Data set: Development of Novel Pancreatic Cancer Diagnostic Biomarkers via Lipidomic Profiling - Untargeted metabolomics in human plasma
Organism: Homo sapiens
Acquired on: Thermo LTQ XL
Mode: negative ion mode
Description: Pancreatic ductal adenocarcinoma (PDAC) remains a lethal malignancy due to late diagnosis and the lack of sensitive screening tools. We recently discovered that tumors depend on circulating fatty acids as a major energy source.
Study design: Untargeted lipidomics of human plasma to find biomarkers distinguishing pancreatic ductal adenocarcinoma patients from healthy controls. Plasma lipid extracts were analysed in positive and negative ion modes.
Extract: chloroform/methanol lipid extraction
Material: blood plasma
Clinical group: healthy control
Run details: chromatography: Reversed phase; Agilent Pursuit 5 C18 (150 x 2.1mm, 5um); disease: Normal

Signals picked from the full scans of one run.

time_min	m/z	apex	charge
13.25	104.954	2.0e4	-
13.94	157.011	3.2e4	-
13.94	113.989	2.3e4	-
13.94	110.984	1.8e4	-
14.65	104.954	1.7e4	-
14.81	240.928	1.6e4	-
15.18	520.907	1.6e4	-
15.33	310.930	1.6e4	-
15.91	306.917	5.1e4	-
15.91	374.905	2.6e4	-
15.91	113.989	2.5e4	-
16.30	310.930	1.6e4	-
16.38	113.989	2.2e4	-
16.40	170.944	2.6e4	-
16.53	520.907	1.8e4	-
16.76	240.928	1.6e4	-
16.91	104.954	2.1e4	-
16.98	113.989	2.0e4	-
17.04	139.007	2.4e4	-
17.45	384.933	2.1e5	-
17.45	249.963	3.4e4	-
17.46	316.946	4.6e5	-
17.46	452.921	8.9e4	-
17.48	113.989	3.9e4	-
17.53	294.952	5.9e4	-
17.56	226.965	1.2e5	-
17.57	158.978	1.6e5	-
17.66	154.974	2.5e5	-
17.66	218.971	4.5e4	-
17.67	128.975	9.0e4	-
17.82	218.971	3.5e4	-
18.61	96.960	5.2e4	-
18.61	89.024	4.5e4	-
18.73	132.867	4.4e4	-
18.76	96.960	4.6e4	-
18.78	89.024	4.9e4	-
18.98	91.004	1.8e5	-
19.10	170.944	5.3e4	-
19.69	91.004	2.3e5	-
